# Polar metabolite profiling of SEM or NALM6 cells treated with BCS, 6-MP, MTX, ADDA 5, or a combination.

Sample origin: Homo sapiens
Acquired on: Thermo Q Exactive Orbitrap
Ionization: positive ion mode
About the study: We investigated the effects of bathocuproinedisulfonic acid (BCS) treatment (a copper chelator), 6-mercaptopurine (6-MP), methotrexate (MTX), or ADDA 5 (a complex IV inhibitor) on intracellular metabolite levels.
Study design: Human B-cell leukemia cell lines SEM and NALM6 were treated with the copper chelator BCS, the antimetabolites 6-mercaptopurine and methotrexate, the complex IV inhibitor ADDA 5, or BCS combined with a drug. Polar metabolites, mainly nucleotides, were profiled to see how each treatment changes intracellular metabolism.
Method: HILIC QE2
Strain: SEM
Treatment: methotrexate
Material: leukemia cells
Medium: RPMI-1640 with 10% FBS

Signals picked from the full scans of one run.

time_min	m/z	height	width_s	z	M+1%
0.19	166.109	2.1e6	126	1	8
0.19	136.087	1.5e6	14	-	-
0.22	179.093	6.2e6	126	-	-
0.24	123.079	3.8e6	14	-	-
0.27	167.093	5.0e6	12	-	-
0.27	149.082	4.5e6	15	1	7
0.27	130.159	2.6e6	9	1	10
0.27	118.086	2.4e6	6	-	-
0.27	111.067	2.1e6	9	-	-
0.27	107.060	1.7e6	8	-	-
0.39	85.076	2.8e7	8	-	-
0.47	192.124	2.3e6	9	1	8
0.49	101.071	1.6e7	6	1	4
0.49	122.071	6.7e6	11	-	-
0.49	126.103	6.0e6	26	-	-
0.49	149.082	5.3e6	6	-	-
0.49	142.098	4.8e6	6	-	-
0.49	99.055	3.5e6	6	-	-
0.49	97.076	2.7e6	6	-	-
0.49	111.067	2.4e6	6	-	-
0.49	118.086	2.1e6	6	-	-
0.49	107.060	1.6e6	6	-	-
0.49	115.050	1.6e6	6	-	-
0.59	98.071	4.8e7	15	-	-
0.59	81.045	4.5e6	6	-	-
0.59	123.079	3.1e6	14	-	-
0.59	85.040	2.2e6	17	-	-
0.62	125.090	1.5e7	18	-	-
0.64	125.082	3.4e6	8	-	-
0.64	196.119	1.8e6	104	-	-
0.67	103.087	3.7e6	14	-	-
0.69	85.076	3.5e7	14	1	5
0.69	83.060	7.2e6	9	-	-
0.69	142.098	4.4e6	9	-	-
0.69	118.086	2.0e6	6	-	-
0.69	101.035	1.9e6	8	-	-
0.69	115.050	1.9e6	6	-	-
0.69	76.039	1.6e6	9	-	-
0.72	98.071	4.3e7	6	-	-
0.72	99.055	3.3e6	12	-	-
0.72	100.063	2.1e6	8	1	4
0.74	139.074	2.1e6	9	-	-
0.84	85.076	3.6e7	18	-	-
0.92	98.071	4.9e7	12	1	4
0.92	99.055	3.3e6	8	-	-
0.94	142.098	5.0e6	12	-	-
0.94	85.040	2.3e6	21	-	-
0.94	111.067	2.2e6	14	-	-
1.02	125.090	1.7e7	32	-	-
1.02	83.060	7.5e6	21	1	5
1.02	99.055	3.5e6	9	1	5
1.02	87.092	2.6e6	12	-	-
1.02	128.118	2.1e6	30	-	-
1.02	119.082	1.5e6	30	-	-
1.04	85.076	3.0e7	12	-	-
1.04	101.071	1.7e7	15	1	4
1.04	81.045	6.0e6	18	-	-
1.04	149.082	4.6e6	21	1	9
1.04	97.076	2.9e6	27	-	-
1.04	107.060	1.8e6	17	-	-
1.04	82.053	1.5e6	17	-	-
1.12	98.071	5.6e7	14	1	4
1.17	103.087	2.3e6	8	-	-
1.25	85.076	2.1e7	5	-	-
1.35	122.071	7.3e6	15	-	-
1.35	112.087	4.6e6	12	-	-
1.35	115.087	1.5e6	8	-	-
1.37	101.071	1.6e7	8	1	4
1.37	125.090	1.3e7	18	-	-
1.37	81.045	5.8e6	26	-	-
1.37	142.098	5.1e6	9	1	8
1.37	97.076	2.9e6	8	-	-
1.37	85.040	2.8e6	8	-	-
1.37	99.075	2.5e6	26	-	-
1.37	87.092	2.5e6	9	-	-
1.37	111.067	2.2e6	6	1	4
1.37	100.063	2.2e6	6	-	-
1.37	115.050	1.9e6	8	-	-
1.37	107.060	1.8e6	8	-	-
1.37	112.051	1.6e6	9	-	-
1.37	86.079	1.5e6	9	-	-
1.52	112.087	3.8e6	12	-	-
1.55	118.086	1.6e6	18	-	-
1.57	124.083	1.6e6	31	-	-
1.57	124.083	1.5e6	22	-	-
1.62	85.076	5.4e6	5	-	-
1.65	85.076	3.2e7	17	1	5
1.67	101.071	1.5e7	8	-	-
1.67	136.087	2.0e6	74	-	-
1.67	101.035	1.9e6	14	-	-
1.67	115.050	1.6e6	6	-	-
1.67	76.039	1.5e6	14	-	-
1.70	167.093	5.6e6	114	-	-
1.72	125.082	3.1e6	50	-	-
1.80	786.599	2.4e7	15	1	48
1.80	810.599	2.2e7	13	1	50
1.80	808.584	1.9e7	15	1	51
1.80	782.568	1.5e7	15	-	-
1.80	788.614	1.3e7	15	1	47
1.80	768.552	5.6e6	13	1	47
1.80	796.619	5.2e6	13	1	48
1.80	832.584	5.1e6	6	1	53
1.80	768.588	4.8e6	15	1	50
1.80	794.604	4.6e6	15	1	48
1.80	834.599	4.5e6	6	1	54
1.80	836.613	3.7e6	13	1	52
1.80	904.590	3.6e6	7	1	56
1.80	790.559	3.4e6	6	1	48
1.80	785.587	3.1e6	15	-	-
1.80	830.569	3.1e6	13	1	53
1.80	856.583	3.0e6	6	1	50
1.80	752.557	2.7e6	13	1	57
1.80	766.536	2.3e6	6	1	43
1.80	807.572	2.2e6	15	-	-
1.80	858.598	2.1e6	13	1	55
1.80	854.567	2.1e6	13	1	64
1.80	724.526	1.8e6	15	1	50
1.80	627.534	1.8e6	6	1	40
1.80	772.583	1.6e6	19	-	-
1.80	774.598	1.6e6	20	-	-
1.85	136.087	2.9e6	32	-	-
1.89	760.583	4.8e7	15	1	46
1.89	85.076	2.6e7	10	-	-
1.89	732.553	1.8e7	19	1	47
1.89	758.568	1.4e7	13	1	46
1.89	783.571	8.0e6	15	-	-
1.89	784.582	7.7e6	15	-	-
1.89	103.087	5.7e6	13	1	5
1.89	746.605	4.5e6	15	1	49
1.89	704.577	4.4e6	16	-	-
1.89	806.568	4.2e6	15	-	-
1.89	746.568	3.8e6	15	-	-
1.89	474.009	3.4e6	9	1	22
1.89	706.537	3.3e6	19	1	40
1.89	718.573	3.2e6	9	1	49
1.89	184.073	2.9e6	16	-	-
1.89	434.312	2.3e6	10	-	-
1.89	780.552	2.3e6	21	1	51
1.89	84.509	2.1e6	13	-	-
1.89	766.572	2.0e6	13	-	-
1.89	730.537	2.0e6	19	1	43
1.89	744.553	1.7e6	21	1	48
1.89	744.590	1.5e6	12	1	51
1.92	376.259	1.2e7	15	1	21
1.92	393.285	1.1e7	13	1	22
1.92	442.037	5.5e6	9	1	15
1.94	149.060	6.5e6	13	1	11
1.94	311.185	5.1e6	9	1	15
1.94	239.128	2.1e6	12	-	-
1.99	125.090	1.7e7	28	-	-
1.99	124.083	1.6e6	9	-	-
1.99	124.082	1.6e6	32	-	-
2.04	703.573	8.4e6	16	-	-
2.04	524.371	2.9e6	13	1	23
2.04	264.078	2.0e6	12	-	-
2.06	98.071	5.5e7	15	1	5
2.06	101.071	1.5e7	12	1	4
2.06	140.082	1.1e7	49	-	-
2.06	83.060	7.9e6	10	1	5
2.06	160.043	6.6e6	7	-	-
2.06	81.045	6.2e6	18	-	-
2.06	137.082	5.9e6	117	-	-
2.06	176.071	5.1e6	13	-	-
2.06	149.082	4.9e6	10	1	8
2.06	142.098	4.7e6	18	1	5
2.06	110.071	4.2e6	40	1	7
2.06	99.055	3.4e6	19	-	-
2.06	87.092	2.9e6	24	-	-
2.06	153.077	2.8e6	10	-	-
2.06	97.076	2.6e6	26	-	-
2.06	85.040	2.3e6	19	-	-
2.06	111.067	2.2e6	7	-	-
2.06	113.071	2.1e6	10	-	-
2.06	107.060	1.9e6	6	-	-
2.06	76.039	1.7e6	19	-	-
2.06	115.050	1.7e6	19	-	-
2.06	112.051	1.7e6	9	-	-
2.06	100.063	1.6e6	19	-	-
2.09	122.071	1.0e7	41	-	-
2.09	112.087	6.5e6	28	1	6
2.09	126.103	6.5e6	25	-	-
2.09	111.092	3.2e6	47	-	-
2.09	139.098	2.8e6	25	-	-
2.09	138.066	2.7e6	28	-	-
2.09	125.071	2.5e6	10	-	-
2.09	181.108	2.0e6	12	-	-
2.09	128.082	2.0e6	10	-	-
2.09	155.093	2.0e6	10	-	-
2.09	126.066	1.9e6	20	-	-
2.09	154.097	1.8e6	18	-	-
2.09	124.051	1.7e6	10	-	-
2.09	115.087	1.7e6	10	-	-
2.09	169.108	1.6e6	10	-	-
2.09	152.082	1.6e6	10	-	-
2.14	335.105	6.2e6	12	1	20
2.16	198.185	1.9e6	10	1	11
2.16	119.082	1.8e6	25	-	-
2.16	496.340	1.7e6	16	-	-
2.19	85.076	3.6e7	12	1	4
2.19	226.180	1.6e7	10	1	14
